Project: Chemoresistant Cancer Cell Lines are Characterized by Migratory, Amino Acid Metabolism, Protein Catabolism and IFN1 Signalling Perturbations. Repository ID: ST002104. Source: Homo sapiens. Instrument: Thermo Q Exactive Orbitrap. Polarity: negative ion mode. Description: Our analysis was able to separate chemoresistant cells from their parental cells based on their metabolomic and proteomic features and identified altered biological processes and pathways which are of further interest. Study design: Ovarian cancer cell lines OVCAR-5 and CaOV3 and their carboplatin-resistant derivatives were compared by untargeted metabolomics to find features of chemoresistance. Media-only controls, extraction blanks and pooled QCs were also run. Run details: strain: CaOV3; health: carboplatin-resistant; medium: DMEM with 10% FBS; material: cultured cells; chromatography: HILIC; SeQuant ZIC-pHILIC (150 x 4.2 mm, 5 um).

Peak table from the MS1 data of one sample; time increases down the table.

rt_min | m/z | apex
12.11 | 459.4071 | 1.0e6
12.11 | 198.8646 | 7.7e5
12.11 | 222.0356 | 7.1e5
12.11 | 411.9821 | 5.9e5
12.13 | 255.1324 | 2.6e6
12.13 | 240.0463 | 2.0e6
12.13 | 304.9004 | 1.6e6
12.13 | 437.4121 | 1.3e6
12.13 | 327.9994 | 9.0e5
12.13 | 306.8982 | 7.8e5
12.13 | 340.9448 | 7.7e5
12.14 | 645.8922 | 1.6e6
12.14 | 406.4242 | 1.4e6
12.14 | 122.0853 | 1.4e6
12.14 | 302.9025 | 1.1e6
12.14 | 262.0280 | 1.0e6
12.14 | 117.0685 | 8.0e5
12.14 | 116.9344 | 7.6e5
12.16 | 143.0462 | 6.5e5
12.17 | 233.0777 | 1.9e6
12.17 | 495.9643 | 8.9e5
12.17 | 353.4430 | 7.2e5
12.19 | 206.9396 | 5.7e5
12.22 | 112.9855 | 6.2e5
12.23 | 199.1338 | 7.0e5
12.26 | 334.9186 | 7.6e5
12.28 | 105.0191 | 8.7e5
12.29 | 381.6991 | 2.5e6
12.29 | 180.9261 | 6.7e5
12.29 | 493.8684 | 6.5e5
12.31 | 749.7591 | 6.2e5
12.31 | 287.7976 | 5.7e5
12.34 | 301.7670 | 7.7e5
12.34 | 405.6585 | 7.4e5
12.35 | 403.6608 | 1.4e6
12.35 | 474.6280 | 9.8e5
12.37 | 305.7629 | 7.0e5
12.37 | 705.8767 | 6.1e5
12.38 | 515.9303 | 1.4e6
12.38 | 251.1010 | 1.0e6
12.38 | 300.8867 | 9.2e5
12.40 | 365.9764 | 3.9e6
12.40 | 471.9404 | 3.8e6
12.40 | 537.9122 | 3.7e6
12.40 | 643.8761 | 2.2e6
12.40 | 436.4028 | 1.7e6
12.40 | 260.0126 | 1.4e6
12.40 | 599.9129 | 6.6e5
12.41 | 652.7864 | 1.8e6
12.41 | 238.0306 | 1.7e6
12.41 | 500.3905 | 7.5e5
12.41 | 754.2996 | 7.5e5
12.41 | 220.0199 | 6.3e5
12.41 | 628.3361 | 6.1e5
12.43 | 198.0381 | 4.4e6
12.43 | 383.4221 | 2.6e6
12.43 | 577.9021 | 2.4e6
12.43 | 302.8847 | 1.2e6
12.43 | 120.0696 | 8.7e5
12.43 | 542.3814 | 7.6e5
12.43 | 553.3719 | 6.4e5
12.43 | 304.8827 | 6.2e5
12.43 | 855.8038 | 6.0e5
12.45 | 154.0484 | 4.6e6
12.45 | 493.9485 | 1.7e6
12.45 | 416.4075 | 1.7e6
12.45 | 405.4167 | 1.6e6
12.45 | 409.9664 | 1.4e6
12.45 | 458.3996 | 1.1e6
12.45 | 595.3592 | 8.9e5
12.45 | 451.9446 | 7.7e5
12.45 | 681.3179 | 6.8e5
12.45 | 394.4255 | 6.8e5
12.45 | 734.2998 | 6.6e5
12.46 | 758.7526 | 1.1e6
12.46 | 363.4257 | 8.8e5
12.46 | 123.9707 | 6.6e5
12.48 | 621.8942 | 9.2e5
12.48 | 701.3175 | 8.4e5
12.49 | 447.4082 | 7.8e5
12.49 | 648.3392 | 7.0e5
12.49 | 91.6385 | 5.8e5
12.49 | 206.8357 | 5.7e5
12.51 | 489.3995 | 5.8e5
12.54 | 188.9215 | 8.8e5
12.55 | 674.7959 | 1.3e6
12.55 | 472.6296 | 1.0e6
12.55 | 826.7293 | 9.8e5
12.55 | 588.8405 | 8.9e5
12.55 | 146.9795 | 6.9e5
12.55 | 168.9729 | 6.1e5
12.55 | 897.7076 | 6.1e5
12.57 | 148.9829 | 7.9e5
12.57 | 877.7045 | 6.4e5
12.58 | 234.9809 | 1.6e6
12.58 | 663.8054 | 1.1e6
12.58 | 707.7689 | 9.5e5
12.58 | 780.7596 | 8.7e5
12.58 | 833.7434 | 8.6e5
12.58 | 189.8645 | 7.2e5
12.58 | 560.3153 | 5.8e5
12.60 | 643.7960 | 9.3e5
12.60 | 613.2980 | 8.3e5
12.61 | 96.9880 | 1.4e6
12.63 | 771.7420 | 1.5e6
12.63 | 747.7872 | 9.2e5
12.63 | 800.7687 | 7.7e5
12.63 | 970.6831 | 7.4e5
12.63 | 474.3611 | 6.3e5
12.63 | 300.7587 | 6.2e5
12.64 | 334.8800 | 1.1e6
12.64 | 580.3154 | 8.2e5
12.64 | 789.7792 | 7.1e5
12.66 | 390.3780 | 8.9e5
12.66 | 769.7697 | 7.5e5
12.66 | 535.8600 | 7.0e5
12.66 | 622.3152 | 6.1e5
12.66 | 560.8159 | 6.1e5
12.67 | 400.8955 | 7.6e5
12.67 | 897.7021 | 7.4e5
12.69 | 244.9464 | 2.7e6
12.69 | 303.9087 | 1.3e6
12.69 | 683.8142 | 1.1e6
12.69 | 91.6380 | 7.1e5
12.70 | 145.0949 | 1.3e6
12.70 | 493.8681 | 1.1e6
12.70 | 165.9730 | 1.0e6
12.70 | 148.0583 | 9.4e5
12.70 | 222.0979 | 8.5e5
12.70 | 714.8158 | 7.2e5
12.70 | 205.9657 | 5.8e5
12.72 | 422.8120 | 1.4e6
12.72 | 705.7968 | 1.0e6
12.72 | 760.7510 | 6.2e5
12.72 | 362.8906 | 6.1e5
12.73 | 145.0348 | 3.9e6
12.73 | 335.8773 | 1.9e6
12.73 | 908.7829 | 1.8e6
12.73 | 313.0901 | 1.7e6
12.73 | 301.4580 | 1.6e6
12.73 | 420.8136 | 1.2e6
12.73 | 230.0362 | 9.4e5
12.73 | 150.9622 | 8.8e5
12.73 | 537.8691 | 7.2e5
12.73 | 522.4023 | 7.0e5
12.73 | 572.0789 | 6.9e5
12.73 | 285.5358 | 6.4e5
12.73 | 462.9432 | 6.1e5
12.75 | 331.8813 | 4.8e6
12.75 | 242.9487 | 3.8e6
12.75 | 356.9281 | 3.7e6
12.75 | 442.8957 | 3.4e6
12.75 | 432.0624 | 1.4e6
12.75 | 335.0721 | 1.4e6
12.75 | 524.9165 | 1.2e6
12.75 | 357.0538 | 1.0e6
12.75 | 566.8696 | 1.0e6
12.75 | 568.9059 | 1.0e6
12.75 | 337.4338 | 9.1e5
12.75 | 313.9925 | 8.7e5
12.76 | 336.9318 | 4.6e6
12.76 | 484.9237 | 3.8e6
12.76 | 418.9531 | 3.6e6
12.76 | 348.1060 | 2.1e6
12.76 | 378.9230 | 1.5e6
12.76 | 590.8889 | 1.5e6
12.76 | 233.9830 | 1.4e6
12.76 | 548.8614 | 1.3e6
12.76 | 449.4499 | 1.3e6
12.76 | 297.9033 | 9.7e5
12.76 | 396.4688 | 9.4e5
12.76 | 424.8110 | 9.0e5
12.76 | 575.3855 | 8.5e5
12.76 | 506.7930 | 8.2e5
12.76 | 286.0306 | 7.4e5
12.76 | 420.9137 | 6.8e5
12.76 | 122.9730 | 6.2e5
12.78 | 251.0147 | 4.2e6
12.78 | 409.9098 | 2.9e6
12.78 | 396.4308 | 2.7e6
12.78 | 356.9780 | 2.5e6
12.78 | 127.0400 | 2.3e6
12.78 | 245.0430 | 1.2e6
12.78 | 502.4326 | 9.2e5
12.78 | 603.9974 | 6.1e5
12.79 | 145.0764 | 2.2e6
12.79 | 370.0878 | 1.9e6
12.79 | 392.0702 | 1.8e6
12.79 | 96.9880 | 1.7e6
12.79 | 273.9998 | 1.5e6
12.79 | 405.1032 | 1.5e6
12.79 | 145.0970 | 1.4e6
12.79 | 619.8507 | 1.4e6
12.79 | 486.9554 | 1.4e6
12.79 | 475.9768 | 1.4e6
12.79 | 440.9603 | 1.1e6
12.79 | 431.9031 | 1.0e6
12.79 | 190.0936 | 9.2e5
12.79 | 150.9985 | 7.8e5
12.79 | 235.9812 | 6.0e5
12.79 | 560.9371 | 6.0e5
12.81 | 603.9230 | 2.8e6
12.81 | 343.4493 | 2.0e6
12.81 | 650.3505 | 1.2e6
12.81 | 427.0854 | 1.1e6
12.81 | 645.9027 | 8.4e5
12.81 | 443.3980 | 7.6e5
12.82 | 391.9948 | 3.5e6
12.82 | 533.3828 | 3.5e6
12.82 | 513.3858 | 3.3e6
12.82 | 438.4221 | 2.5e6
12.82 | 460.9055 | 2.2e6
12.82 | 943.7966 | 2.1e6
12.82 | 407.9232 | 1.8e6
12.82 | 380.9907 | 1.5e6
12.82 | 491.4042 | 1.5e6
12.82 | 387.9976 | 1.4e6
12.82 | 592.9217 | 1.3e6
12.82 | 383.1218 | 1.3e6
12.82 | 692.8361 | 1.3e6
12.82 | 385.4404 | 1.1e6
12.82 | 467.0783 | 8.0e5
12.82 | 639.0142 | 6.6e5
12.84 | 497.9589 | 2.9e6
12.84 | 449.4135 | 2.3e6
12.84 | 466.9591 | 2.1e6
12.84 | 433.9727 | 1.9e6
12.84 | 374.9379 | 1.7e6
12.84 | 544.3860 | 1.6e6
12.84 | 502.3956 | 1.3e6
12.84 | 572.9229 | 1.3e6
12.84 | 163.0397 | 8.6e5
12.84 | 606.3857 | 8.0e5
12.84 | 128.0351 | 6.8e5
12.84 | 220.0589 | 6.2e5
12.85 | 559.9310 | 2.7e6
12.85 | 639.3515 | 2.5e6
12.85 | 798.2929 | 1.2e6
12.85 | 539.9385 | 1.1e6
12.85 | 91.6378 | 6.6e5
12.85 | 256.2357 | 5.8e5
12.87 | 321.4542 | 4.1e6
12.87 | 203.0518 | 3.3e6
12.87 | 619.3499 | 2.9e6
12.87 | 354.9414 | 2.0e6
12.87 | 581.9409 | 1.8e6
12.87 | 555.3776 | 1.6e6
12.87 | 608.3596 | 1.2e6
12.87 | 628.3687 | 1.2e6
12.87 | 408.4253 | 1.1e6
12.87 | 617.3772 | 8.5e5
12.87 | 586.8705 | 6.8e5
12.87 | 474.3600 | 6.2e5
12.88 | 625.9049 | 3.8e6
12.88 | 151.0609 | 3.5e6
12.88 | 480.3998 | 3.2e6
12.88 | 427.9196 | 1.8e6
12.88 | 778.2978 | 1.0e6
12.88 | 745.3141 | 9.3e5
12.88 | 400.8956 | 7.2e5
12.88 | 461.4074 | 6.8e5
12.88 | 661.8339 | 6.6e5
12.90 | 566.3685 | 3.3e6
12.90 | 586.3668 | 3.1e6
12.90 | 672.3329 | 1.7e6
12.90 | 692.3317 | 1.4e6
12.90 | 575.3867 | 1.0e6
12.90 | 831.2778 | 9.7e5
12.90 | 533.8863 | 8.6e5
12.90 | 661.3414 | 6.9e5
12.90 | 449.9147 | 6.8e5
12.91 | 105.0191 | 2.1e6
12.91 | 164.0385 | 1.1e6
12.91 | 290.0878 | 7.5e5
12.93 | 725.3146 | 1.1e6
12.94 | 187.8662 | 3.0e6
12.94 | 334.9184 | 8.9e5
12.94 | 673.3311 | 6.4e5
12.94 | 380.8896 | 6.2e5
12.96 | 639.8510 | 1.0e6
12.96 | 118.8967 | 8.0e5
12.96 | 597.3692 | 6.8e5
12.96 | 454.3517 | 6.8e5
12.97 | 400.8133 | 6.0e5
12.99 | 188.9566 | 8.6e5
12.99 | 513.3284 | 7.9e5
13.00 | 418.9037 | 6.9e5
13.00 | 472.6289 | 6.9e5
13.00 | 875.7336 | 6.7e5
13.02 | 723.4576 | 7.4e5
13.02 | 703.8225 | 5.9e5
13.03 | 845.2316 | 8.2e5
13.05 | 173.0929 | 7.3e5
13.06 | 485.3518 | 1.1e6
13.06 | 666.7811 | 8.6e5
13.06 | 966.7602 | 7.5e5
13.06 | 290.9317 | 6.1e5
13.08 | 862.7712 | 7.9e5
13.08 | 320.0918 | 7.9e5
13.08 | 474.6279 | 6.7e5
13.08 | 305.7630 | 5.7e5
13.09 | 904.7587 | 7.6e5
13.11 | 825.2263 | 6.6e5
13.12 | 732.0919 | 1.4e6
13.12 | 738.1145 | 8.5e5
13.12 | 716.1319 | 7.4e5
13.12 | 569.8348 | 7.2e5
13.12 | 176.0714 | 6.7e5
13.14 | 789.4025 | 1.2e6
13.14 | 228.8936 | 8.0e5
13.15 | 730.7857 | 1.1e6
13.15 | 267.0248 | 8.9e5
13.15 | 337.3963 | 8.8e5
13.15 | 895.7425 | 7.8e5
13.15 | 682.1251 | 5.8e5
13.17 | 758.7777 | 1.6e6
13.17 | 186.9719 | 9.5e5
13.17 | 145.0446 | 6.0e5
13.19 | 845.2274 | 7.6e5
13.20 | 875.7328 | 8.7e5
13.20 | 928.7140 | 7.1e5
13.22 | 767.4123 | 1.2e6
13.22 | 315.4013 | 7.1e5
13.22 | 622.3158 | 7.0e5
13.22 | 644.2975 | 6.0e5
13.22 | 289.0070 | 5.8e5
13.23 | 913.7775 | 8.3e5
13.23 | 301.7668 | 7.1e5
13.23 | 349.3893 | 7.0e5
13.23 | 228.9008 | 6.6e5
13.23 | 527.8413 | 6.1e5
13.23 | 884.7510 | 5.8e5
13.25 | 882.7777 | 1.2e6
13.25 | 516.3514 | 8.6e5
13.25 | 580.8168 | 7.0e5
13.25 | 166.9644 | 6.6e5
13.25 | 930.5951 | 5.9e5
13.26 | 185.8681 | 3.2e6
13.26 | 652.8162 | 2.7e6
13.28 | 189.8644 | 8.7e5
13.28 | 611.3250 | 8.3e5
13.28 | 241.9214 | 6.8e5
13.28 | 103.4124 | 5.9e5
13.28 | 268.9092 | 5.8e5
13.29 | 96.9880 | 1.9e6
13.29 | 655.2890 | 9.7e5
13.29 | 948.7193 | 9.1e5
13.29 | 379.3868 | 6.2e5
13.31 | 164.9641 | 1.2e6
13.31 | 270.0028 | 7.9e5
13.31 | 538.3331 | 7.0e5
13.32 | 842.7607 | 9.1e5
13.32 | 862.7695 | 8.7e5
13.32 | 309.9949 | 8.7e5
13.32 | 686.0982 | 7.8e5
13.32 | 739.7614 | 7.2e5
13.32 | 290.9318 | 7.1e5
13.32 | 664.1168 | 6.9e5
13.34 | 334.9186 | 1.4e6
13.34 | 100.0014 | 1.4e6
13.34 | 560.8165 | 9.6e5
13.34 | 917.7214 | 9.1e5
13.34 | 717.2896 | 5.8e5
13.35 | 331.5547 | 1.3e6
13.35 | 988.7419 | 9.4e5
13.35 | 248.0210 | 8.3e5
13.35 | 124.9716 | 7.1e5
13.35 | 787.8060 | 6.3e5
13.35 | 89.0214 | 6.3e5
13.37 | 767.7976 | 7.2e5
13.37 | 406.9163 | 6.3e5
13.38 | 1037.6555 | 7.4e5
13.38 | 296.9216 | 5.7e5
13.40 | 102.9897 | 9.6e5
13.40 | 792.2436 | 9.2e5
13.40 | 939.7016 | 9.0e5
13.40 | 481.9314 | 7.4e5
13.40 | 375.9669 | 7.3e5
13.40 | 1142.6129 | 6.7e5
13.41 | 577.8508 | 7.0e5
13.43 | 188.9216 | 1.1e6
13.43 | 703.8243 | 8.4e5
13.43 | 776.8155 | 6.9e5
13.43 | 323.9049 | 6.9e5
13.43 | 102.0559 | 5.9e5
13.44 | 296.9063 | 2.0e6
13.44 | 228.9076 | 1.1e6
13.44 | 653.3173 | 6.9e5
13.44 | 602.3064 | 6.9e5
13.46 | 190.9434 | 2.0e6
13.46 | 96.9879 | 1.5e6
13.46 | 280.9628 | 8.5e5
13.46 | 91.6356 | 5.8e5
13.47 | 1120.6300 | 1.4e6
13.47 | 352.9449 | 1.1e6
13.47 | 972.6793 | 6.6e5
13.49 | 521.8987 | 1.6e6
13.49 | 474.9664 | 1.5e6
13.49 | 207.9531 | 1.4e6
13.49 | 669.8555 | 8.8e5
